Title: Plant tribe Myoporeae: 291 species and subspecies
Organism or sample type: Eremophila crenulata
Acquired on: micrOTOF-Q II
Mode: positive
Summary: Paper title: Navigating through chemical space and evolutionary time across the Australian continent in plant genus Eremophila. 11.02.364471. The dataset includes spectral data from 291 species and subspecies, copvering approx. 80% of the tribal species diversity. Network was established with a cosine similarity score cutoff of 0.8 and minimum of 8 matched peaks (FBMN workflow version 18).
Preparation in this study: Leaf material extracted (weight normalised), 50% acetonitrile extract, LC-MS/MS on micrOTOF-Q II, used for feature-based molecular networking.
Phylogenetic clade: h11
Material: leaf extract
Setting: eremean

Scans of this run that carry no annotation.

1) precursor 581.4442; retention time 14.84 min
big peaks: m/z 255.209; 273.221; 291.231
mid-size peaks: m/z 105.068; 107.047; 109.102; 111.114; 145.104; 147.121; 163.109; 199.146; 205.162; 207.132; 215.180; 217.161; 256.218; 274.224; 292.230
small peaks: m/z 69.068; 121.102; 123.084; 123.114; 133.064; 135.080; 135.116; 137.129; 147.087; 151.112; 161.089; 161.127; 175.144; 177.117; 187.163; 191.138; 201.161; 203.145

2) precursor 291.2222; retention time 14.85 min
big peaks: m/z 69.069; 79.053; 81.070; 91.053; 93.070; 95.085; 105.070; 107.048; 107.084; 109.101; 119.086; 121.101; 131.084; 133.101; 145.101; 147.114; 149.095; 159.119
mid-size peaks: m/z 67.054; 83.085; 95.048; 97.066; 117.068; 121.063; 129.068; 135.117; 143.086; 147.079; 149.128; 157.098; 161.131; 163.109; 171.114; 173.133; 185.131; 199.147

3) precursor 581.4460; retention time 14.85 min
big peaks: m/z 255.211; 273.220; 291.230
mid-size peaks: m/z 107.047; 147.116; 161.096; 161.137; 205.160; 215.184; 245.222; 274.220; 292.240
small peaks: m/z 69.068; 83.081; 95.083; 109.102; 119.085; 123.114; 133.062; 133.099; 145.102; 149.093; 149.132; 159.117; 173.128; 175.147; 187.141; 189.127; 191.152; 199.151; 200.144; 203.141; 213.181; 217.162; 229.193; 256.214

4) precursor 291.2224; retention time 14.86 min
big peaks: m/z 69.069; 79.053; 81.069; 91.054; 93.069; 95.085; 105.071; 107.050; 107.085; 109.101; 119.085; 121.099; 131.086; 133.101; 145.101; 147.117; 159.115
mid-size peaks: m/z 67.054; 83.083; 95.048; 97.064; 117.069; 135.116; 147.079; 149.093; 149.132; 157.101; 161.096; 161.132; 163.111; 171.115; 173.131; 187.145; 189.162; 199.149; 217.158

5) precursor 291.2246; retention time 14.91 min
big peaks: m/z 69.069; 79.054; 81.070; 91.054; 93.069; 95.085; 105.069; 107.050; 107.084; 109.101; 119.086; 121.105; 131.085; 133.101; 143.086; 145.100; 147.112; 159.116
mid-size peaks: m/z 67.053; 83.085; 95.049; 97.063; 117.070; 133.064; 135.115; 136.126; 146.104; 149.095; 157.099; 161.094; 161.132; 163.107; 171.117; 173.128; 187.147; 199.153

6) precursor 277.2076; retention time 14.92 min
big peaks: m/z 79.053; 91.053; 93.070; 107.086; 121.101
mid-size peaks: m/z 67.054; 71.052; 77.037; 80.052; 81.068; 83.084; 94.074; 95.085; 105.068; 109.102; 135.117; 136.138; 149.131
small peaks: m/z 88.045; 97.064; 97.097; 105.102; 108.088; 115.089; 119.085; 133.101; 147.111; 163.114; 184.122

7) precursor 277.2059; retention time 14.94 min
big peaks: m/z 79.054; 93.070
mid-size peaks: m/z 67.055; 69.070; 77.034; 80.057; 81.069; 83.085; 91.054; 94.073; 95.086; 97.104; 107.087; 108.087; 109.100; 119.085; 121.100; 133.105; 135.117; 136.117; 143.083; 147.116; 149.169
small peaks: m/z 73.064; 95.051; 97.075; 105.077; 129.079; 148.131; 149.134; 153.096; 161.127; 185.142

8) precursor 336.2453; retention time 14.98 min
big peaks: m/z 69.069; 95.089; 105.068; 131.084; 143.085; 145.099; 157.100; 159.117; 173.130; 199.144; 255.209
mid-size peaks: m/z 81.068; 91.053; 93.072; 107.083; 109.098; 119.085; 123.114; 129.068; 133.100; 137.133; 144.100; 147.078; 147.118; 149.093; 163.144; 171.121; 179.109; 185.132; 188.152; 189.089; 200.146; 213.166; 255.280; 256.209; 283.202

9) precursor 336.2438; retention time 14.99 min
big peaks: m/z 69.069; 105.069; 131.085; 143.086; 145.099; 199.148; 255.209
mid-size peaks: m/z 81.068; 91.052; 93.068; 95.084; 109.100; 117.067; 119.083; 121.101; 123.117; 133.101; 137.131; 147.083; 147.117; 149.061; 157.102; 159.119; 171.116; 173.134; 174.136; 175.147; 179.106; 185.129; 189.089; 191.103; 213.157; 227.142; 245.150; 256.221; 301.207

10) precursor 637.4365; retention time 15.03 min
big peaks: m/z 143.087; 173.132; 189.090; 255.210; 301.213; 302.218
mid-size peaks: m/z 81.067; 95.083; 109.101; 123.116; 131.086; 137.132; 145.102; 149.062; 151.071; 151.149; 157.098; 159.115; 172.118; 175.070; 177.092; 199.143; 205.122; 219.137; 220.140; 233.145; 245.150; 256.215; 265.195; 273.223; 283.206; 284.206; 317.217; 319.221; 635.423; 635.516

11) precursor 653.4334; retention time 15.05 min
big peaks: m/z 255.208; 271.210; 273.219; 289.213; 301.216; 317.209; 319.226; 335.217
mid-size peaks: m/z 107.083; 109.101; 123.118; 131.086; 143.085; 145.101; 169.105; 173.131; 175.076; 185.129; 189.091; 199.151; 205.145; 245.152; 253.202; 274.234; 283.203; 290.222; 298.185; 299.196; 301.347; 302.223; 318.213; 320.241; 336.257; 633.400; 634.443; 635.401

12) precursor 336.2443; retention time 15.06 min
big peaks: m/z 69.069; 105.068; 131.085; 143.086; 157.103; 173.132; 199.149
mid-size peaks: m/z 81.070; 83.083; 95.087; 109.103; 117.071; 119.084; 121.100; 123.116; 129.068; 137.131; 144.087; 145.100; 147.078; 147.114; 149.059; 151.076; 159.118; 161.095; 161.134; 171.116; 174.134; 175.077; 175.145; 185.133; 189.092; 200.147; 213.166; 255.211; 301.221

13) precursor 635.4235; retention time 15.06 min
big peaks: m/z 143.087; 301.213; 635.426
mid-size peaks: m/z 69.067; 105.070; 109.100; 159.115; 161.099; 171.116; 173.129; 189.092; 189.163; 199.149; 245.163; 253.198; 255.208; 256.211; 265.195; 273.213; 283.205; 299.194; 302.210
small peaks: m/z 81.069; 111.115; 123.117; 151.119; 157.097; 169.097; 197.131; 203.113; 207.117; 271.201; 289.227; 300.196; 301.299; 319.226

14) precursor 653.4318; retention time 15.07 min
big peaks: m/z 255.209; 271.205; 273.220; 289.219; 299.198; 301.217; 317.210; 319.226; 335.222
mid-size peaks: m/z 105.072; 119.086; 127.110; 131.085; 143.086; 145.096; 173.131; 173.163; 189.091; 189.122; 203.106; 243.208; 253.194; 261.227; 274.232; 283.206; 290.221; 300.196; 301.069; 302.221; 315.198; 318.208; 320.227; 336.250; 633.407; 634.417; 635.424

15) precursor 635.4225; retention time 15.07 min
big peaks: m/z 635.427
mid-size peaks: m/z 105.070; 109.104; 143.083; 147.115; 149.094; 187.143; 199.144; 243.149; 245.218; 255.221; 271.202; 273.227; 283.204; 289.212; 301.218; 319.225
small peaks: m/z 83.097; 95.087; 123.115; 129.065; 145.101; 159.125; 161.139; 173.136; 174.133; 185.128; 185.173; 191.101; 217.160; 219.135; 241.183; 245.149; 299.206; 317.212; 598.378

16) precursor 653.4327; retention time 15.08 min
big peaks: m/z 255.211; 271.201; 273.219; 289.215; 299.200; 301.214; 317.209; 319.224; 335.224; 653.442
mid-size peaks: m/z 95.087; 109.101; 123.117; 127.111; 131.084; 145.102; 185.135; 189.091; 203.109; 243.212; 245.223; 253.196; 261.225; 272.210; 274.227; 290.216; 297.192; 300.206; 301.065; 302.218; 318.219; 320.221; 336.241; 633.412; 634.414; 635.430

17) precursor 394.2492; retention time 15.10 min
big peaks: m/z 81.069; 95.085; 109.102; 131.085; 143.083; 145.098; 183.114; 197.133; 243.138; 253.194; 254.194; 281.188; 299.202; 376.256
mid-size peaks: m/z 93.073; 107.085; 117.068; 121.111; 133.102; 147.116; 149.059; 157.098; 159.116; 171.117; 173.132; 175.076; 175.108; 185.133; 199.149; 211.153; 215.129; 225.128; 271.210; 300.199; 341.202; 377.256

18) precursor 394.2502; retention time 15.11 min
big peaks: m/z 81.071; 95.086; 107.086; 109.101; 143.084; 197.134; 243.134; 253.193; 254.199; 281.192; 299.197; 376.255
mid-size peaks: m/z 93.073; 105.068; 121.101; 129.068; 131.084; 133.103; 145.097; 147.119; 157.097; 159.117; 169.101; 171.122; 175.073; 183.115; 185.132; 187.072; 189.089; 199.144; 201.088; 211.142; 225.125; 231.130; 263.180; 341.206

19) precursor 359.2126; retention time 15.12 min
big peaks: m/z 95.086; 109.103; 143.086; 157.102; 197.131; 225.129; 243.139; 253.193; 281.189; 299.199
mid-size peaks: m/z 69.069; 93.070; 107.085; 119.085; 121.101; 131.084; 133.099; 135.115; 145.100; 147.113; 155.091; 159.114; 169.100; 171.119; 183.116; 185.134; 187.075; 198.132; 199.147; 211.145; 215.150; 226.131; 229.124; 231.139; 244.135; 282.191

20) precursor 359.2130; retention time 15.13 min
big peaks: m/z 81.069; 95.085; 109.101; 131.084; 143.084; 157.100; 183.120; 197.131; 225.130; 243.137; 253.193; 281.187
mid-size peaks: m/z 69.072; 91.055; 93.072; 105.067; 107.085; 129.069; 135.128; 145.101; 155.084; 159.118; 169.100; 173.122; 175.076; 185.133; 187.082; 199.147; 211.143; 229.124; 231.134; 244.142; 254.194; 255.208; 282.187; 299.197

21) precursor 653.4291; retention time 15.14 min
big peaks: m/z 271.204; 273.223; 289.215; 299.201; 301.214; 302.219; 317.206; 319.225; 335.217; 634.411; 653.436
mid-size peaks: m/z 109.103; 127.110; 131.087; 145.098; 149.094; 175.144; 185.134; 189.091; 199.144; 243.209; 245.232; 253.196; 255.210; 272.209; 274.225; 290.217; 297.180; 300.203; 315.188; 318.214; 320.235; 633.421; 635.429; 636.420; 651.420

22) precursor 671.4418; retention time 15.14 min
big peaks: m/z 271.205; 301.213; 317.208; 671.448
mid-size peaks: m/z 95.083; 105.068; 109.098; 131.085; 145.101; 189.094; 189.121; 197.131; 219.145; 231.151; 246.246; 253.196; 255.207; 261.212; 273.221; 274.219; 289.220; 299.197; 302.223; 315.193; 318.215; 319.223; 335.218; 336.224; 633.402; 634.393; 635.410; 635.503; 651.432; 652.421; 653.448; 654.451

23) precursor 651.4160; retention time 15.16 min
big peaks: m/z 253.192; 255.206; 271.201; 273.221; 289.213; 299.197; 301.214; 315.194; 317.211; 319.223; 335.219; 633.414; 634.418; 651.416
mid-size peaks: m/z 105.069; 127.112; 131.086; 145.102; 161.097; 175.073; 185.129; 189.091; 189.159; 199.143; 272.211; 283.201; 287.193; 297.180; 300.197; 302.217; 318.216; 333.198; 615.397; 634.493; 635.412; 649.411

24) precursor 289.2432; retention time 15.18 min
big peaks: m/z 81.069; 83.085; 93.068; 95.084; 105.070; 107.085; 109.101; 121.099; 123.082; 123.116; 133.100; 135.116; 137.131; 147.120; 159.115; 201.163
mid-size peaks: m/z 67.055; 69.069; 91.055; 97.101; 119.085; 124.118; 131.085; 136.119; 145.100; 149.094; 149.127; 151.107; 161.134; 163.143; 173.132; 175.151; 177.158; 189.158; 215.177; 271.236

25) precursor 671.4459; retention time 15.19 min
big peaks: m/z 271.205; 273.221; 289.213; 299.201; 301.214; 317.210; 318.211; 319.225; 335.216
mid-size peaks: m/z 109.100; 127.110; 131.086; 133.100; 135.116; 145.100; 189.084; 189.161; 243.207; 245.223; 253.199; 255.213; 259.177; 261.157; 261.224; 272.218; 283.197; 287.198; 290.218; 300.203; 302.218; 315.194; 320.227; 336.228; 353.238; 651.419; 671.453

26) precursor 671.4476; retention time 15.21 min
big peaks: m/z 271.204; 273.219; 289.212; 299.199; 301.214; 317.210; 319.222; 335.219
mid-size peaks: m/z 123.112; 127.106; 131.083; 145.097; 147.080; 173.136; 197.128; 199.149; 243.211; 245.223; 253.191; 255.213; 261.222; 272.211; 274.231; 290.215; 300.206; 302.219; 318.211; 320.224; 336.220; 353.236; 635.413
small peaks: m/z 132.090; 175.077; 175.148; 246.222; 633.415

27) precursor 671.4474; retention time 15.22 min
big peaks: m/z 271.205; 273.223; 289.215; 299.201; 301.215; 317.211; 319.224; 335.222
mid-size peaks: m/z 105.070; 109.101; 127.113; 131.084; 161.093; 189.165; 199.150; 243.214; 245.161; 245.221; 253.196; 255.207; 259.127; 261.208; 262.224; 272.203; 274.217; 290.221; 300.206; 302.221; 315.186; 318.216; 320.235; 336.228; 353.239; 354.242; 633.411; 671.438

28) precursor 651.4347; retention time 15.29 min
big peaks: m/z 271.204; 299.198; 317.211; 651.429
mid-size peaks: m/z 81.066; 93.069; 109.106; 119.079; 123.120; 131.085; 135.123; 159.118; 185.137; 189.091; 201.121; 201.161; 203.100; 217.122; 229.195; 231.137; 243.212; 253.203; 254.185; 255.237; 258.161; 271.251; 281.186; 289.216; 300.201; 301.212; 318.217; 319.225; 335.233; 627.821; 633.420; 634.437

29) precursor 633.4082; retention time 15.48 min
big peaks: m/z 633.416
mid-size peaks: m/z 85.108; 109.099; 111.117; 119.087; 133.098; 135.116; 143.089; 147.111; 175.144; 177.084; 202.164; 213.134; 245.228; 255.215; 273.216; 283.196; 299.191; 301.068; 301.222; 315.197; 319.217; 543.381
small peaks: m/z 95.086; 110.103; 117.076; 121.103; 129.066; 145.097; 189.168; 199.145; 209.144; 256.215; 442.265

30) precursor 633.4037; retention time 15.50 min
big peaks: m/z 633.409
mid-size peaks: m/z 95.085; 109.104; 111.116; 127.111; 135.113; 161.135; 301.213; 315.193; 319.222
small peaks: m/z 84.083; 91.055; 117.078; 121.099; 123.125; 133.096; 135.086; 143.079; 145.099; 159.113; 163.147; 173.130; 177.126; 189.161; 199.153; 217.159; 245.223; 255.221; 273.213; 273.250; 285.073; 298.178; 299.207; 356.316; 367.225; 429.281

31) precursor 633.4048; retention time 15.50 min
big peaks: m/z 633.408
mid-size peaks: m/z 109.101; 159.095; 197.127; 203.103; 217.161; 245.251; 255.210; 271.202; 273.224; 285.076; 297.178; 299.199; 301.068; 301.216; 302.202; 315.191; 319.228; 320.235
small peaks: m/z 111.114; 119.085; 127.111; 144.090; 149.093; 161.148; 163.118; 189.164; 213.208; 243.203; 281.183; 615.403

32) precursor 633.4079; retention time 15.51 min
big peaks: m/z 633.413
mid-size peaks: m/z 69.073; 81.068; 117.067; 147.117; 149.131; 161.130; 191.104; 199.156; 246.237; 255.214; 273.220; 297.175; 299.191; 315.194; 315.271; 317.243; 319.231
small peaks: m/z 83.097; 94.071; 131.113; 135.114; 139.161; 149.097; 215.169; 231.197; 245.213; 256.210; 269.184; 301.215; 301.264; 302.231; 316.192; 618.440

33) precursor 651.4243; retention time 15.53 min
big peaks: m/z 299.199; 301.217; 315.190; 317.213; 633.410; 634.410
mid-size peaks: m/z 95.085; 131.083; 145.097; 173.129; 189.082; 199.145; 217.148; 229.146; 243.141; 243.205; 245.224; 253.194; 254.239; 255.205; 271.208; 273.212; 273.275; 274.243; 283.215; 289.215; 297.185; 300.200; 316.211; 319.221; 395.238; 587.396; 614.382; 615.402; 615.461; 635.417

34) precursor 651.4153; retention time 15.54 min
big peaks: m/z 271.206; 283.205; 299.196; 301.215; 315.196; 317.212; 633.406; 633.491; 634.420
mid-size peaks: m/z 105.066; 109.104; 131.086; 143.086; 149.137; 175.083; 183.112; 185.132; 189.099; 197.127; 199.143; 245.249; 253.195; 255.202; 271.251; 273.219; 281.191; 289.213; 297.176; 302.203; 302.260; 316.221; 318.212; 319.230; 587.407; 616.445; 635.433

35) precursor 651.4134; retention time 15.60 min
big peaks: m/z 271.204; 299.199; 317.208; 633.414; 634.418
mid-size peaks: m/z 99.084; 109.099; 111.114; 127.112; 131.084; 149.058; 159.140; 161.127; 189.088; 197.133; 203.107; 229.111; 243.138; 253.196; 255.203; 272.221; 273.221; 281.184; 282.176; 283.216; 289.218; 300.204; 301.216; 315.197; 318.213; 319.229; 335.220; 615.402; 616.425; 635.425; 651.422

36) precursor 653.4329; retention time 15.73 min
big peaks: m/z 143.085; 145.101; 173.133; 189.090; 245.155; 255.210; 283.211; 299.201; 301.216; 302.214; 317.213
mid-size peaks: m/z 95.088; 109.102; 119.084; 123.114; 125.133; 131.086; 137.131; 157.100; 159.115; 171.117; 185.130; 187.167; 199.143; 231.134; 243.136; 245.230; 256.213; 271.207; 273.215; 284.217; 289.213; 290.230; 300.197; 319.225; 635.439

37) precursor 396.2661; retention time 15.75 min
big peaks: m/z 69.069; 95.085; 105.070; 109.100; 117.069; 131.085; 143.084; 145.102; 173.133; 185.133; 199.147; 255.211; 283.204; 301.219
mid-size peaks: m/z 81.070; 83.085; 91.052; 97.100; 107.085; 119.084; 121.101; 129.069; 132.089; 133.099; 135.116; 149.059; 157.098; 159.116; 161.127; 171.114; 177.160; 189.090; 189.162; 213.163; 256.215; 273.223

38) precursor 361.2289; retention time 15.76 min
big peaks: m/z 69.070; 95.085; 117.068; 131.084; 143.085; 145.100; 157.101; 173.133; 189.091; 199.147; 255.207; 283.206
mid-size peaks: m/z 67.053; 81.071; 83.085; 91.054; 93.074; 97.102; 105.070; 107.085; 109.100; 119.086; 121.099; 129.069; 135.046; 137.134; 147.115; 149.059; 159.114; 163.074; 171.115; 177.093; 185.131; 213.164; 256.210; 301.213

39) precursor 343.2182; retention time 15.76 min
big peaks: m/z 109.103; 131.084; 143.084; 145.101; 157.100; 173.131; 185.130; 199.147; 255.208; 283.201
mid-size peaks: m/z 67.055; 69.070; 81.069; 91.054; 93.070; 95.085; 105.070; 107.051; 107.084; 117.071; 119.084; 121.100; 123.115; 132.088; 133.102; 135.115; 147.113; 159.118; 161.134; 171.115; 173.093; 186.137; 201.124; 213.162; 227.177; 256.215

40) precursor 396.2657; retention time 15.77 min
big peaks: m/z 131.085; 145.101; 173.132; 199.146; 255.210; 283.205
mid-size peaks: m/z 69.069; 81.069; 91.054; 95.085; 105.069; 107.085; 109.101; 111.116; 117.069; 119.087; 123.116; 129.069; 132.089; 133.100; 135.116; 143.085; 147.117; 149.058; 157.101; 159.117; 161.133; 163.146; 171.117; 185.131; 189.090; 213.160; 245.225; 256.214; 273.220; 301.214
